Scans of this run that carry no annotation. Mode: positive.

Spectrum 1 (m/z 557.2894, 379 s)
mz,intensity
96.0910,12
97.1013,18
109.1012,25
110.0341,12
123.0821,12
123.1152,22
208.0860,12
221.2271,20
239.2386,64
313.2748,100
314.2811,35
341.2358,13
355.2363,12
414.0124,13

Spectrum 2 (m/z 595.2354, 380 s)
mz,intensity
111.0867,57
123.0753,53
192.9494,43
246.9582,42
264.9664,100
319.0931,49
319.2638,47
337.1634,46
357.0191,47
365.1544,52
375.0281,51
379.2447,45
528.2889,49
530.3769,48

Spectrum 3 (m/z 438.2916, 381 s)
mz,intensity
155.0105,12
266.2849,100
267.2882,14
284.2949,19
285.2953,3
364.2610,5

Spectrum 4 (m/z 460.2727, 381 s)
mz,intensity
120.9648,21
145.9967,18
146.0747,5
176.9923,67
177.9956,6
192.9743,5
195.0051,14
266.2762,7
266.9668,5
399.2299,11
417.2379,100
418.2382,21
419.2494,5
433.2040,6

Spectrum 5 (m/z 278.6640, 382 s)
mz,intensity
104.1037,55
112.9898,49
121.0258,23
136.9308,100
154.9420,56
162.9480,36
169.0886,25
174.9416,25
184.0731,49
192.9586,66
210.9664,28
212.9791,33
236.9832,40
242.1499,24

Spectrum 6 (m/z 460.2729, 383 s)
mz,intensity
120.9655,11
124.0778,3
145.9959,9
176.9923,38
191.0690,3
195.0049,14
196.0054,3
266.2853,7
284.2917,4
337.2724,10
338.2780,5
399.2236,6
417.2383,100
418.2408,20

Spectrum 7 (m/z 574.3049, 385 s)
mz,intensity
98.9840,6
107.0867,6
119.0841,6
121.1000,6
173.0171,6
175.1472,6
184.0733,70
185.0735,5
186.0764,5
315.2858,4
389.3029,100
390.3082,25
391.3086,11
402.3018,6

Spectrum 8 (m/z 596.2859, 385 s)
mz,intensity
110.0229,12
120.9661,27
146.9827,17
184.0720,20
207.9974,100
221.1635,15
237.0789,12
281.1387,11
326.0377,11
389.3069,35
390.3069,30
459.4889,13
535.2838,23
594.3585,12

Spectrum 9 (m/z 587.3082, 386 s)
mz,intensity
135.1154,78
162.0948,100
184.0715,72
226.9576,100
237.0759,84
249.1113,90
261.0908,70
267.1031,75
287.9940,67
369.1467,81
389.2271,83
390.2958,68
405.8523,83
525.3925,83

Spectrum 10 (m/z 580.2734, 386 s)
mz,intensity
195.0178,18
230.9929,17
248.9997,19
291.2624,17
338.8572,16
340.8568,18
353.2645,100
354.2732,18
481.3286,19
491.3174,22
493.1984,17
497.3129,19
519.8373,18
577.3461,17

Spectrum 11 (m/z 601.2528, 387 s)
mz,intensity
107.9645,14
181.0898,15
270.9812,28
271.1220,17
330.9360,16
344.9363,15
347.2133,16
410.8472,16
419.1013,17
420.2469,16
422.8211,15
541.3337,18
562.3076,15
601.2618,100

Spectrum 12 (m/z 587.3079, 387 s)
mz,intensity
173.0188,100
184.0783,98
221.1902,91
358.9552,69
389.3096,84
402.8749,75
407.2849,98
443.3372,81
455.9210,81
498.7253,75
505.0161,76
512.2558,82
584.8175,69
585.2844,93

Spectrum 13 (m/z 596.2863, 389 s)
mz,intensity
176.9962,16
189.9839,22
207.9984,100
208.9945,17
389.3033,38
390.3033,17
411.2884,19
429.2878,16
491.2492,22
492.2517,22
509.2635,92
510.2710,48
535.2722,14
596.2932,43

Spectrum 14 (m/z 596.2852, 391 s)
mz,intensity
110.0175,17
120.9672,15
150.1023,15
207.9956,100
389.3019,28
408.3305,14
491.2487,26
492.2487,40
509.2654,76
510.2652,42
511.2742,19
535.2703,21
562.6389,18
578.2856,15

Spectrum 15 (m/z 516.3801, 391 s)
mz,intensity
104.1061,100
125.0038,20
128.9530,23
153.0499,21
223.1008,45
234.1345,25
259.0724,20
270.1141,21
318.9548,24
325.1979,23
332.2339,20
406.7476,19
438.9073,25
477.1904,18

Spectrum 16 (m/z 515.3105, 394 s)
mz,intensity
107.9668,81
162.9450,60
164.1157,86
175.9872,56
177.0475,65
203.0584,82
300.8508,74
371.1538,59
375.2869,59
387.2437,73
415.3175,59
426.2130,59
459.2570,100
459.3363,62

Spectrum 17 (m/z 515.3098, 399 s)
mz,intensity
133.1014,64
151.0745,100
181.0903,68
203.1379,71
209.0779,72
224.9419,65
226.9552,65
230.9603,65
250.1181,79
255.1190,71
291.2258,73
353.2667,65
365.1399,77
459.3110,71

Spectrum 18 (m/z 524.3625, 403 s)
mz,intensity
104.1070,12
111.1183,14
184.0741,100
185.0715,12
235.1346,13
249.1747,12
271.0800,12
289.1137,12
295.1924,12
341.3047,19
371.8021,14
372.8735,13
497.6647,14
522.3826,13

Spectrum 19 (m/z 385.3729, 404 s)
mz,intensity
123.0820,16
131.0041,14
135.1156,13
145.0998,15
211.1488,12
221.0396,14
222.9521,15
250.9526,14
259.1461,15
311.0779,12
324.3245,100
325.1260,15
325.3321,32
326.3274,14

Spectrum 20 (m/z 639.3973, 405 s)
mz,intensity
123.9404,80
184.1454,61
221.1345,59
234.1165,68
262.9180,100
265.0975,74
358.8731,81
369.1973,59
385.1710,73
425.0882,80
501.1160,70
531.8593,77
594.4987,78
635.4362,97

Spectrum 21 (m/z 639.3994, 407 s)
mz,intensity
119.0879,11
147.0822,9
151.1185,10
305.2058,10
308.0949,10
327.1212,11
361.2108,12
367.2117,9
402.2571,10
439.2581,10
454.8266,10
536.2747,11
570.1039,10
639.4067,100

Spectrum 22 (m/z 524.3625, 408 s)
mz,intensity
104.1065,40
124.9952,7
138.8470,3
184.0742,100
185.0768,9
258.1146,7
270.3181,4
341.3083,12
354.3033,3
506.3574,7
507.3517,4
524.3662,35

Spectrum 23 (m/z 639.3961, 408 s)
mz,intensity
122.1103,88
175.1091,100
185.0808,89
220.9360,92
263.1114,86
265.1620,84
275.1581,83
323.1947,88
367.1997,83
375.1055,86
429.0813,89
439.8583,83
539.3246,92
577.7840,84

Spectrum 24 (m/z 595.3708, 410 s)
mz,intensity
156.0358,73
256.9111,99
262.9173,83
279.1136,100
294.1771,80
300.1568,73
301.1472,74
305.0694,83
365.1389,79
389.3214,81
436.3544,91
491.2425,83
510.3387,79
592.4367,74

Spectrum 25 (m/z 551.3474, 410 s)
mz,intensity
121.0611,26
184.0753,100
189.9862,25
239.1242,22
280.8986,23
287.1605,23
291.0179,23
325.0933,26
369.0511,25
456.8138,23
462.2618,31
533.3391,23
537.3891,24
549.3747,31

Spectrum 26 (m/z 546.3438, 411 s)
mz,intensity
104.1064,34
123.0422,19
146.9847,29
184.0751,26
185.0103,20
203.0185,20
208.0075,22
270.3134,30
360.8319,19
430.0297,19
431.8517,19
461.2667,38
487.2802,100
488.2754,22

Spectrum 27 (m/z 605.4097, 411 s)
mz,intensity
123.1173,63
184.0677,100
192.0796,65
220.9359,59
236.2158,63
251.1196,58
281.2090,61
295.1646,60
353.8720,59
398.8468,57
405.3356,61
425.8469,58
541.2996,58
543.4641,59

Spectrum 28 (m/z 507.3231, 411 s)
mz,intensity
111.0070,17
123.0813,15
163.0897,13
205.1593,14
215.0971,15
297.0207,15
302.8732,15
369.9887,17
420.1452,14
421.2106,19
422.2364,16
505.2177,17
505.3240,26
507.3262,100

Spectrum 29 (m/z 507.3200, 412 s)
mz,intensity
111.1201,59
141.0858,57
169.0469,64
173.0788,63
194.9280,64
243.1694,57
263.2238,62
305.9144,59
353.2578,61
367.3171,100
425.1771,66
433.2376,58
445.3295,58
483.8202,65

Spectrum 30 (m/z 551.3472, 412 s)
mz,intensity
123.0421,19
135.1176,20
221.1486,18
253.1036,17
306.8619,20
352.1925,21
366.8596,20
377.2315,21
418.2783,20
463.3604,18
477.3544,17
491.3753,18
549.3373,21
551.3524,100

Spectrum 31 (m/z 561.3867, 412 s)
mz,intensity
97.0981,73
191.1041,78
193.0874,65
197.0063,67
220.9267,80
255.0228,87
288.9344,91
293.2083,66
337.2104,67
350.2419,66
365.3032,77
389.3053,70
391.2098,70
559.3271,100

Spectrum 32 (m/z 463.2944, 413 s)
mz,intensity
107.9644,76
113.0543,74
163.0716,71
163.1098,71
177.0523,83
194.9363,76
239.0932,100
251.1318,86
262.1529,78
364.2949,83
378.2410,80
399.8563,86
403.2846,92
461.3300,80

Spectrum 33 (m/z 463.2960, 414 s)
mz,intensity
99.0792,9
109.0675,9
149.0240,12
231.1111,10
249.1429,9
256.1559,9
279.1902,10
294.3147,25
307.1902,10
330.3427,11
337.1598,9
362.3797,9
389.2392,9
463.3017,100

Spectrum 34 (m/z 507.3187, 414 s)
mz,intensity
158.9607,90
207.0966,100
270.3265,76
289.1810,79
291.1166,75
295.1544,76
301.2096,79
325.2335,79
341.2540,89
343.1942,75
395.1154,74
395.2302,78
445.3722,75
473.3676,99

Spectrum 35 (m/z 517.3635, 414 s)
mz,intensity
104.1034,14
105.1093,14
132.1002,14
165.0526,21
220.9714,16
251.1605,13
295.1680,13
335.2148,15
371.1917,13
402.8073,18
420.3206,15
432.8448,15
482.1807,15
517.3695,100

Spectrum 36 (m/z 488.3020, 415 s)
mz,intensity
142.9648,11
145.9964,10
158.9826,13
176.9920,36
177.9943,12
296.8705,9
334.8549,9
351.2085,10
365.2955,19
445.2713,100
446.2686,35
447.2786,15
469.3094,9
471.3448,12

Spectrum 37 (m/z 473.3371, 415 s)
mz,intensity
109.1052,12
165.0836,9
169.0941,10
244.1116,11
287.1579,12
305.1502,19
332.1944,12
335.1682,9
345.2442,11
385.2103,9
387.3146,18
471.1327,11
471.3032,10
473.3440,100

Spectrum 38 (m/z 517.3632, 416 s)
mz,intensity
104.1078,44
132.1047,100
158.9635,44
209.1959,47
237.1042,38
279.0845,44
315.1953,40
321.1662,43
331.1941,39
345.9916,41
350.2134,52
360.2583,50
372.8661,37
406.1663,39

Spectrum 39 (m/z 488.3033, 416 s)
mz,intensity
120.9664,6
138.9760,4
145.9982,6
158.9781,6
176.9926,76
177.9939,10
195.0081,7
228.9726,4
365.3020,8
427.2567,14
445.2687,100
446.2696,20
447.2773,6
488.3101,7

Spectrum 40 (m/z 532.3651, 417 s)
mz,intensity
104.1074,39
123.0401,9
126.0920,7
142.9527,7
146.9788,12
297.1890,8
352.1597,7
447.2772,7
469.3108,8
471.3091,7
473.2988,100
474.3044,36
475.3034,12
511.2841,7

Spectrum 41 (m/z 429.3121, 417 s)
mz,intensity
123.0777,8
125.0172,6
153.1361,7
155.0110,8
161.0982,6
239.0938,5
261.1330,8
268.7943,5
311.2966,25
312.2973,5
325.1261,5
326.1676,6
353.8535,6
429.3181,100

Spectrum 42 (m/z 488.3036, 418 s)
mz,intensity
120.9694,7
145.9973,6
176.9928,57
195.0035,7
251.0570,5
365.3123,9
366.3217,5
427.2629,10
429.3162,4
445.0414,5
445.2696,100
446.2742,28
447.2727,7
471.3098,4

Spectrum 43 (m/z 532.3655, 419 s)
mz,intensity
104.1075,34
146.9786,19
184.0728,19
239.0820,19
344.9525,21
403.3120,18
431.3817,21
460.8697,21
471.2864,19
473.2996,100
474.3053,31
483.3979,20
487.3088,19
532.3683,43

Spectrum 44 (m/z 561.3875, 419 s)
mz,intensity
137.0964,79
176.9949,73
214.1269,100
223.9136,79
235.1960,83
236.0055,75
257.1227,94
346.2400,84
351.1492,83
431.8861,92
457.3772,76
503.3750,76
504.2759,95
551.2507,87

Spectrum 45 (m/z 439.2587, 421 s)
mz,intensity
138.0602,18
140.9633,19
161.0225,20
162.1103,20
183.0559,17
220.9420,20
221.0811,17
255.1220,21
315.1247,19
317.1833,19
335.1869,26
349.2788,18
351.2150,100
437.2312,19

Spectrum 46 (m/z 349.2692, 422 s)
mz,intensity
123.0831,21
130.0786,8
137.0960,7
147.1181,7
149.0265,8
158.9281,7
163.1482,8
179.0976,8
179.1427,100
180.1483,23
181.1608,10
190.9450,8
256.8795,7
274.8776,9

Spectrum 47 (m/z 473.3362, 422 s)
mz,intensity
109.1050,76
163.1482,78
195.1396,74
211.0939,96
221.1461,75
259.1653,78
275.1515,90
279.1106,100
295.1169,76
300.8954,78
359.3592,82
391.9493,76
413.2109,82
471.3565,87

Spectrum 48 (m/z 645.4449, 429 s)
mz,intensity
104.1079,47
132.1020,22
143.1027,13
175.0933,14
178.1051,24
186.0976,16
226.9550,19
234.1285,11
293.2363,11
323.1591,14
367.1122,14
372.8811,11
433.2843,11
645.4522,100

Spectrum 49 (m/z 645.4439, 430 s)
mz,intensity
104.1074,100
132.0977,44
133.0876,47
164.0853,43
253.0697,41
273.1320,43
283.1319,49
312.1955,61
335.2301,45
386.1756,43
401.2757,50
417.3116,42
584.2513,42
643.3826,53

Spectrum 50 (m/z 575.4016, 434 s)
mz,intensity
109.0990,78
139.0749,75
205.1200,67
237.2300,67
335.8464,68
371.1774,70
389.2926,81
400.2163,69
412.8438,68
435.7866,100
497.3102,78
510.2776,68
557.3853,67
573.4171,69

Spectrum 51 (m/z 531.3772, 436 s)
mz,intensity
177.0925,90
183.0612,88
282.7901,72
325.1549,76
327.9312,76
366.1595,82
367.1960,87
375.2752,99
401.2195,75
403.2791,75
460.3135,81
461.2148,72
473.2858,72
475.3098,100

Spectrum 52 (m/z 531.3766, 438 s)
mz,intensity
123.0399,11
179.1027,11
205.1221,9
207.1422,9
226.9455,9
263.1303,11
279.1135,10
330.0206,9
344.0903,10
409.1787,11
414.8747,12
430.8138,9
443.3497,10
531.3835,100

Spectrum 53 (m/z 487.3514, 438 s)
mz,intensity
114.0532,67
127.1129,73
244.9230,64
254.2163,64
300.1084,65
302.8868,72
319.2208,83
367.1953,100
377.8504,66
385.2910,98
393.2146,64
403.2686,74
430.2563,72
445.2710,71

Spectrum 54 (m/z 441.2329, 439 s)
mz,intensity
107.0855,73
107.9647,79
158.9633,82
175.1986,84
219.1765,93
223.1245,81
229.8423,96
241.0704,87
307.8709,72
329.0962,79
354.2018,85
367.1997,79
371.1958,100
372.1627,72

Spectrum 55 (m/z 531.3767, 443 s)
mz,intensity
124.0889,89
147.1136,69
221.1198,80
237.1133,82
263.2021,62
276.9143,69
292.9402,75
322.9090,58
362.2858,69
384.2733,59
426.8381,79
433.1853,54
450.1191,100
527.3345,70

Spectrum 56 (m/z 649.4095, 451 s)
mz,intensity
143.0886,7
167.1074,8
184.0754,15
211.1580,9
243.1297,7
249.1938,11
255.1001,8
294.9466,8
345.1978,8
347.1943,100
348.2017,23
349.1918,8
503.4090,7
575.3249,7

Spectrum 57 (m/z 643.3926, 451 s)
mz,intensity
105.0688,7
153.0896,8
299.1277,8
341.1802,100
341.2622,7
342.1864,31
343.1966,14
344.1765,7
347.1959,8
359.1896,10
406.2346,7
417.3282,7
608.3257,9
643.3930,7

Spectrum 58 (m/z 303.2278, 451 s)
mz,intensity
91.0530,41
105.0690,88
107.0854,44
109.1037,29
119.0876,100
131.0865,33
133.1011,41
145.0993,53
147.1171,68
159.1198,27
161.1350,45
165.0940,28
175.1487,51
187.1192,32

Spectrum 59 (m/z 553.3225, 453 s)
mz,intensity
107.0861,51
121.0654,48
131.0881,50
133.1048,48
169.1017,49
173.0963,48
173.1297,58
181.0979,42
181.1212,48
197.1335,48
211.1498,100
225.1618,53
227.1062,48
277.1976,43

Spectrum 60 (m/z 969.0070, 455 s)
mz,intensity
331.8097,18
334.1230,17
335.1091,17
335.2895,37
337.1028,22
337.1711,18
337.2405,26
339.1425,19
339.1877,15
340.2132,19
341.1673,16
653.3461,100
653.8545,16
654.3483,70

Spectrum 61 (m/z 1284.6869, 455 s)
mz,intensity
413.2435,7
426.7432,7
445.2005,8
637.7808,7
651.8246,7
653.2023,9
653.3442,100
654.3481,36
655.3613,16
655.5135,9
656.3902,9
792.8260,7
1046.0872,7
1211.6863,9

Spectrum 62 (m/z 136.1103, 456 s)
mz,intensity
96.0832,16
105.0543,12
106.0617,17
116.9323,7
117.0722,17
118.0692,13
119.9668,6
120.0799,79
121.0888,100
122.0861,12
123.0689,13
134.0959,35
136.1133,33

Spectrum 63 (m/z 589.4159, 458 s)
mz,intensity
113.0610,43
235.1224,44
268.9543,45
269.1632,63
279.1640,45
340.0826,43
378.3311,100
379.1793,50
403.2645,42
431.3519,50
543.2281,43
587.2371,45
587.3480,49
587.4542,43

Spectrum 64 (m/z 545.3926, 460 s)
mz,intensity
105.1113,63
135.0043,65
175.0272,80
185.0779,72
227.1255,65
270.0973,100
292.8987,70
293.1062,63
334.8976,82
429.1714,75
443.1863,87
466.8902,72
508.3400,87
543.3361,72

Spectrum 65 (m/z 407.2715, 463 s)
mz,intensity
123.0422,4
149.0256,4
153.0518,4
169.0508,5
224.9126,6
281.1702,11
282.1761,7
295.1504,32
296.1654,4
305.2607,4
345.2766,5
404.7586,4
405.3394,4
407.2773,100

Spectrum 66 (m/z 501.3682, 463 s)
mz,intensity
135.0275,6
139.1143,7
154.9465,7
162.9956,7
178.0921,7
204.0405,7
283.1613,6
336.9915,7
353.8644,8
408.3581,6
445.1999,6
445.3300,6
457.3713,8
501.3749,100

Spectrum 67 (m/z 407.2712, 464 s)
mz,intensity
103.0705,7
104.1055,7
129.0181,6
135.0041,7
149.0406,6
149.0868,6
167.1065,8
169.0468,6
221.1069,7
281.1728,17
295.1517,25
311.1858,6
345.1872,6
407.2761,100

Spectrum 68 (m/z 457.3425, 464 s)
mz,intensity
180.1133,6
190.0352,6
241.0604,6
257.1021,7
293.1841,6
295.1998,7
313.1725,6
313.2059,10
321.8892,6
346.8419,6
369.1652,7
394.0392,5
412.3161,6
457.3475,100

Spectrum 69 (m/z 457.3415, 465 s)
mz,intensity
195.0304,8
197.0786,7
230.9137,7
295.1878,8
313.2072,9
314.2137,7
331.2284,6
339.1714,6
340.9036,8
369.2451,10
398.3328,7
416.2124,7
424.8193,7
457.3442,100

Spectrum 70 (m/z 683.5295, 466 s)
mz,intensity
119.0894,11
273.1831,10
289.2138,8
351.1356,14
353.2646,100
354.2708,33
378.1474,10
392.8742,16
425.2583,9
534.7841,9
543.0540,10
563.1888,11
643.3032,9
648.3000,9

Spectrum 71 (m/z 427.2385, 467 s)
mz,intensity
109.0985,33
123.0376,26
151.0030,32
167.1028,100
168.1037,26
169.1193,34
189.0182,64
190.0189,34
224.1329,29
301.1391,69
302.1435,30
315.1176,70
318.1192,28
425.1728,28

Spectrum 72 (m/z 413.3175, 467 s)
mz,intensity
91.0530,9
150.1312,8
162.9344,8
193.0851,8
201.1226,8
206.0550,8
242.9025,10
261.1420,8
281.0650,8
331.2180,11
367.2013,17
370.8766,9
386.8275,11
413.3227,100

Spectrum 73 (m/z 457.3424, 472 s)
mz,intensity
173.9910,11
227.8755,11
252.1291,10
279.0964,12
290.0845,15
311.1471,14
320.1989,10
329.8429,16
343.2007,10
357.8920,14
358.9131,10
361.2129,13
381.1841,15
457.3480,100

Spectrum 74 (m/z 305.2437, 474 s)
mz,intensity
93.0706,47
105.0694,100
117.0703,36
119.0858,53
121.0641,35
121.1015,91
131.0831,37
133.1011,75
135.0811,43
145.1013,54
149.1323,34
157.0974,34
161.0945,34
161.1293,55

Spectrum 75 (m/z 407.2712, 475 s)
mz,intensity
119.0867,17
121.1000,25
131.0862,21
135.1158,11
145.1000,16
146.1038,12
149.1352,14
159.1196,15
161.1338,13
169.0501,15
281.1735,100
282.1711,26
295.1532,20
349.2047,15

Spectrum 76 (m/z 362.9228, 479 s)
mz,intensity
158.9674,87
206.0896,68
209.0831,65
232.0765,80
243.0518,83
250.0892,100
253.1514,66
278.1370,83
281.1822,65
291.2693,84
299.1888,96
345.1804,68
361.1960,73
361.2382,73

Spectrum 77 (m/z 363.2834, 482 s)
mz,intensity
91.0595,7
107.0502,6
109.0668,12
109.1036,5
123.0800,16
135.0905,6
145.1019,6
149.0947,6
153.1258,6
179.1429,100
180.1460,14
192.1537,7
203.1785,7
289.2718,5

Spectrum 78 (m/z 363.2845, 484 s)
mz,intensity
107.0850,9
109.0645,8
121.1001,9
123.0799,64
123.1169,8
135.0780,8
149.1307,9
158.9626,9
159.1182,11
179.1422,100
180.1467,24
193.1568,11
307.2230,24
331.2550,8

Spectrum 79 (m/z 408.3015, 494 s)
mz,intensity
107.9709,18
150.0867,55
151.0987,17
154.9813,19
169.1120,20
178.1218,41
192.1369,22
206.1507,31
207.1483,18
221.1698,28
250.1780,100
251.1786,18
266.1674,28
270.1108,18

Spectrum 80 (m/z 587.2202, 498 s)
mz,intensity
134.9970,7
137.0582,7
175.9494,7
202.9468,8
314.2613,7
355.2423,8
429.1949,7
435.2356,7
483.2250,7
527.1989,11
543.2318,12
544.2418,10
584.4934,7
587.2271,100

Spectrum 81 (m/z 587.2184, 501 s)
mz,intensity
125.0551,45
209.1181,41
212.1538,49
301.2086,68
374.2276,39
440.2053,48
483.2110,38
484.2361,52
510.1936,41
511.2285,51
527.2012,69
528.2126,52
529.2189,48
543.2563,100

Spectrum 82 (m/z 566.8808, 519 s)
mz,intensity
104.0184,13
162.0440,14
207.0992,26
226.9513,100
294.9426,14
336.9258,13
381.2903,17
385.2238,16
410.2421,13
416.9811,13
431.1525,12
549.2969,15
565.2844,20
565.3432,12

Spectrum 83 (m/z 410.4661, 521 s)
mz,intensity
120.9847,64
133.0646,66
186.2225,100
187.2315,50
194.0071,47
231.0659,58
242.2802,51
265.1394,50
277.1028,52
316.9746,43
343.1245,74
351.1820,47
351.2193,51
408.2863,57

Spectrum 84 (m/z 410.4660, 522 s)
mz,intensity
113.0164,72
140.9561,72
149.0945,87
186.2143,95
193.0712,74
242.2801,90
277.1159,49
280.1656,74
306.1657,54
332.1866,56
341.2468,51
368.3829,87
371.1689,100
391.1933,74

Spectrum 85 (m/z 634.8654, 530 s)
mz,intensity
151.0717,10
158.9692,23
226.9549,100
243.9338,9
264.9349,15
291.1132,10
294.9405,11
308.9086,11
353.1834,10
362.9227,14
371.8552,11
430.9091,11
445.3217,12
633.2795,10

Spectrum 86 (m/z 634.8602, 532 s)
mz,intensity
103.0120,17
158.9620,31
175.9604,15
197.9769,17
226.9517,100
277.1747,32
294.9377,17
326.9546,16
369.2537,16
392.1695,16
394.1623,16
430.9129,17
438.8398,18
532.3536,19

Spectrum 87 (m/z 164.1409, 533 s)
mz,intensity
104.0609,13
107.0708,8
117.0675,10
119.0570,5
120.0822,12
121.0807,11
134.0963,43
135.1037,100
136.1025,13
147.0864,9
148.1113,11
149.1209,19
150.1190,9
151.1277,11

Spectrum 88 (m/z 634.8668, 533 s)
mz,intensity
158.9617,27
159.0607,19
226.9525,100
294.9460,20
295.1888,19
303.2329,17
323.1366,20
349.0769,14
362.9513,23
385.1696,15
386.1662,15
420.8831,16
598.4042,19
633.3436,20

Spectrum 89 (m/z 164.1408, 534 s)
mz,intensity
84.0360,16
94.0802,15
98.9780,13
106.0641,17
120.0786,19
121.0916,17
133.0733,12
134.0947,43
135.0620,19
135.1037,100
136.1077,14
148.0970,18
148.1139,15
149.1190,31

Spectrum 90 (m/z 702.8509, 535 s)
mz,intensity
85.1177,16
90.9771,16
123.0376,17
216.1107,16
226.9510,100
292.9185,15
294.9506,33
362.9276,27
404.9101,16
430.9125,19
517.3939,16
580.3015,16
676.7656,16
700.0798,19

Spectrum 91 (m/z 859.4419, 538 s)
mz,intensity
218.1115,19
226.9543,23
265.9310,15
339.1550,14
447.9065,20
498.8867,17
517.7808,16
722.7481,15
729.4822,23
791.4708,100
791.5579,18
792.4781,30
793.4872,17
799.6724,17

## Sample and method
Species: Acropora yongei
Instrument: maXis
Preparation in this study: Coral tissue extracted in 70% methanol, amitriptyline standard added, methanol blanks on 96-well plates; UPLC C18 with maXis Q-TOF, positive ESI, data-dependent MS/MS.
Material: coral tissue extract
Method: C18 UPLC, positive ESI, maXis Q-TOF
Extract: 70% methanol
Study: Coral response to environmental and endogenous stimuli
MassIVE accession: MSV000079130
